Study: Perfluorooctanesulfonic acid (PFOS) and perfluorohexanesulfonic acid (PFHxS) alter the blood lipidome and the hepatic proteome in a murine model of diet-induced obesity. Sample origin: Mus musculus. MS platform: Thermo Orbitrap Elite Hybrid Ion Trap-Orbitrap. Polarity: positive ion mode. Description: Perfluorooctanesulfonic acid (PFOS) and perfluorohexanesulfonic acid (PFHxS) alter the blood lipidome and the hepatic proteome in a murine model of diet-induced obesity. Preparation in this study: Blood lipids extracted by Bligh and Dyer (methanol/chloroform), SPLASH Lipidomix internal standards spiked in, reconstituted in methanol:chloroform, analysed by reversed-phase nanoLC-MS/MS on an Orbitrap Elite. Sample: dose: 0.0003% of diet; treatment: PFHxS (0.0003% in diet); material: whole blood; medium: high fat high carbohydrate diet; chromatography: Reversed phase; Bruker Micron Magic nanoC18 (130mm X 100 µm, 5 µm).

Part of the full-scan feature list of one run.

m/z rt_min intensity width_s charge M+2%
771.340 38.24 3.8e3 9 - -
747.468 38.24 3.1e3 46 - -
527.331 38.24 2.5e3 161 - -
571.356 38.24 1.6e3 26 - -
492.034 38.24 1.4e3 128 - -
807.457 38.24 1.4e3 26 - -
478.997 38.24 1.1e3 20 - -
765.969 38.29 2.9e3 72 - -
680.394 38.29 2.7e3 66 - -
787.981 38.29 2.4e3 70 2 -
556.680 38.29 2.1e3 41 3 -
512.654 38.29 2.1e3 41 - -
724.420 38.29 2.0e3 77 2 -
372.243 38.29 1.9e3 51 - -
746.433 38.29 1.9e3 66 2 -
399.039 38.29 1.8e3 32 - -
874.572 38.29 1.5e3 17 - -
493.013 38.29 1.5e3 76 - -
636.870 38.29 1.3e3 42 - -
688.938 38.33 3.7e3 72 - -
570.359 38.33 3.0e3 66 2 -
691.415 38.33 2.6e3 34 2 -
754.977 38.33 2.5e3 66 2 -
763.491 38.33 2.4e3 46 - -
542.005 38.33 2.3e3 49 - -
658.381 38.33 2.3e3 72 - -
744.457 38.33 2.2e3 66 - -
697.451 38.33 2.1e3 49 2 -
367.086 38.33 2.0e3 26 - -
381.315 38.33 2.0e3 221 - -
735.442 38.33 1.9e3 59 2 -
614.354 38.33 1.6e3 42 - -
711.282 38.38 2.1e4 10 1 -
680.425 38.38 1.5e4 46 1 -
702.438 38.38 1.3e4 46 2 -
658.412 38.38 1.2e4 54 2 -
724.451 38.38 1.2e4 51 2 -
636.398 38.38 1.0e4 50 2 -
706.326 38.38 9.0e3 10 - -
746.464 38.38 8.7e3 42 2 -
614.385 38.38 8.5e3 50 2 -
353.344 38.38 8.4e3 97 - -
768.477 38.38 6.2e3 42 2 -
655.380 38.38 5.4e3 46 - -
699.407 38.38 4.3e3 35 - -
385.274 38.38 4.3e3 20 - -
666.924 38.38 3.9e3 34 - -
710.951 38.38 3.9e3 62 2 -
790.490 38.38 3.7e3 42 2 -
526.291 38.38 3.2e3 46 - -
368.992 38.38 3.0e3 100 - -
633.367 38.38 2.9e3 54 - -
677.895 38.38 2.8e3 54 - -
700.430 38.38 2.7e3 108 - -
644.912 38.38 2.7e3 66 2 -
702.407 38.38 2.5e3 76 2 -
722.444 38.38 2.4e3 63 - -
655.902 38.38 2.3e3 46 2 -
741.477 38.38 2.0e3 51 2 -
743.433 38.38 1.9e3 38 - -
777.491 38.38 1.8e3 26 - -
647.389 38.38 1.8e3 46 - -
653.426 38.38 1.4e3 38 - -
608.390 38.38 1.2e3 36 - -
592.372 38.46 5.0e3 54 2 -
732.964 38.46 3.3e3 46 2 -
704.576 38.46 3.3e3 171 - -
565.087 38.46 2.8e3 81 - -
721.420 38.46 2.5e3 49 2 -
1045.598 38.46 2.4e3 68 - -
1001.572 38.46 2.3e3 48 - -
636.367 38.46 2.2e3 46 - -
365.266 38.46 2.0e3 17 - -
813.004 38.46 2.0e3 29 - -
768.446 38.46 1.7e3 68 - -
371.227 38.46 1.3e3 26 - -
447.099 38.51 8.1e3 26 - -
462.213 38.51 4.9e3 46 - -
577.125 38.51 3.2e3 100 - -
491.084 38.51 2.5e3 16 - -
678.417 38.51 2.1e3 62 - -
680.896 38.51 1.9e3 46 - -
1133.649 38.51 1.5e3 35 - -
604.536 38.51 1.2e3 81 - -
441.298 38.51 1.1e3 60 - -
502.292 38.53 8.6e3 23 1 -
361.273 38.53 4.9e3 26 - -
524.274 38.53 2.6e3 35 - -
480.308 38.53 2.1e3 25 - -
409.292 38.53 1.9e3 13 - -
766.470 38.53 1.7e3 62 - -
402.300 38.53 1.7e3 25 - -
490.284 38.53 1.4e3 16 - -
381.101 38.59 1.1e4 24 - -
633.869 38.59 2.4e3 48 - -
548.347 38.59 2.3e3 66 - -
713.429 38.59 2.2e3 54 - -
957.545 38.59 2.1e3 58 - -
1089.624 38.59 2.0e3 66 - -
913.520 38.59 2.0e3 45 - -
615.389 38.59 1.9e3 46 - -
494.324 38.59 1.6e3 35 - -
600.886 38.59 1.5e3 28 - -
397.042 38.65 1.4e4 16 1 -
738.466 38.65 2.7e3 56 - -
451.302 38.65 2.5e3 44 - -
760.479 38.65 2.0e3 48 2 -
547.075 38.65 1.5e3 71 - -
609.987 38.65 1.4e3 70 - -
507.065 38.65 1.4e3 35 - -
1046.601 38.65 1.4e3 23 - -
782.995 38.65 1.2e3 20 - -
367.992 38.72 1.3e4 92 - -
482.315 38.72 1.1e4 24 1 -
545.078 38.72 5.7e3 206 - -
547.058 38.72 5.1e3 107 - -
504.296 38.72 4.8e3 24 - -
468.308 38.72 4.6e3 43 - -
694.440 38.72 3.3e3 61 2 -
389.305 38.72 2.7e3 59 - -
436.282 38.72 2.6e3 28 - -
672.427 38.72 2.6e3 55 2 -
454.292 38.72 2.4e3 37 - -
441.068 38.72 1.5e3 33 - -
413.267 38.72 1.3e3 25 - -
418.995 38.78 2.3e4 145 1 17
716.453 38.78 3.7e3 48 2 -
639.087 38.78 3.1e3 95 - -
450.298 38.78 2.6e3 56 - -
650.414 38.78 2.5e3 51 2 -
628.401 38.78 1.6e3 33 2 -
606.388 38.78 1.4e3 25 - -
653.142 38.78 1.2e3 17 - -
563.088 38.82 1.1e4 117 1 -
429.298 38.82 1.5e3 45 - -
473.076 38.84 5.5e3 136 1 23
371.327 38.84 1.9e3 27 - -
381.261 38.84 1.6e3 9 - -
607.114 38.84 1.6e3 73 - -
548.058 38.84 1.5e3 102 - -
404.337 38.84 1.2e3 41 - -
738.967 38.88 2.5e3 55 - -
484.283 38.88 2.4e3 31 - -
503.296 38.93 1.6e3 10 - -
496.200 38.98 1.4e4 28 1 12
448.100 38.98 2.7e3 11 - -
449.096 38.98 1.9e3 13 - -
490.089 39.00 6.4e3 11 - -
491.085 39.00 1.8e3 8 - -
518.182 39.00 1.6e3 23 - -
874.572 39.00 1.2e3 30 - -
1259.326 39.04 1.1e3 8 - -
387.289 39.07 2.1e3 45 - -
1075.304 39.07 1.3e3 22 - -
402.345 39.07 1.1e3 26 - -
380.135 39.09 1.3e4 13 1 -
397.078 39.09 6.9e3 94 1 18
364.261 39.09 1.4e3 54 - -
354.806 39.09 1.4e3 18 - -
408.204 39.09 1.2e3 25 - -
399.251 39.15 2.4e4 13 1 -
421.233 39.15 2.1e4 13 1 -
599.114 39.15 8.1e3 13 1 -
708.487 39.15 1.5e3 15 - -
365.135 39.23 4.9e3 16 - -
669.416 39.23 4.7e3 11 - -
664.461 39.23 2.2e3 13 - -
489.338 39.23 2.1e3 14 - -
659.285 39.23 1.7e3 24 - -
404.316 39.23 1.7e3 19 - -
625.390 39.28 5.8e3 18 - -
445.313 39.28 4.3e3 14 - -
620.434 39.28 2.4e3 17 - -
525.178 39.28 2.0e3 27 - -
355.331 39.28 1.3e3 33 - -
401.288 39.33 7.2e3 14 - -
581.364 39.33 7.2e3 14 - -
581.241 39.33 4.1e3 27 1 -
383.128 39.33 2.2e3 14 - -
576.408 39.33 2.1e3 14 - -
737.501 39.33 1.9e3 18 - -
637.304 39.39 2.1e4 27 1 -
361.025 39.39 1.9e4 177 - -
493.312 39.39 1.5e4 14 - -
373.103 39.39 1.4e4 57 - -
537.338 39.39 1.4e4 14 - -
741.193 39.39 1.2e4 18 1 32
489.106 39.39 1.1e4 22 1 -
464.131 39.39 9.8e3 14 - -
521.117 39.39 8.5e3 37 - -
449.287 39.39 7.1e3 14 - -
561.396 39.39 6.4e3 31 1 -
605.421 39.39 6.0e3 18 1 -
767.540 39.39 5.9e3 124 - -
537.148 39.39 5.3e3 14 - -
357.260 39.39 5.2e3 11 - -
405.261 39.39 4.8e3 14 - -
649.448 39.39 4.5e3 17 1 -
480.308 39.39 3.9e3 18 - -
667.174 39.39 3.7e3 120 - -
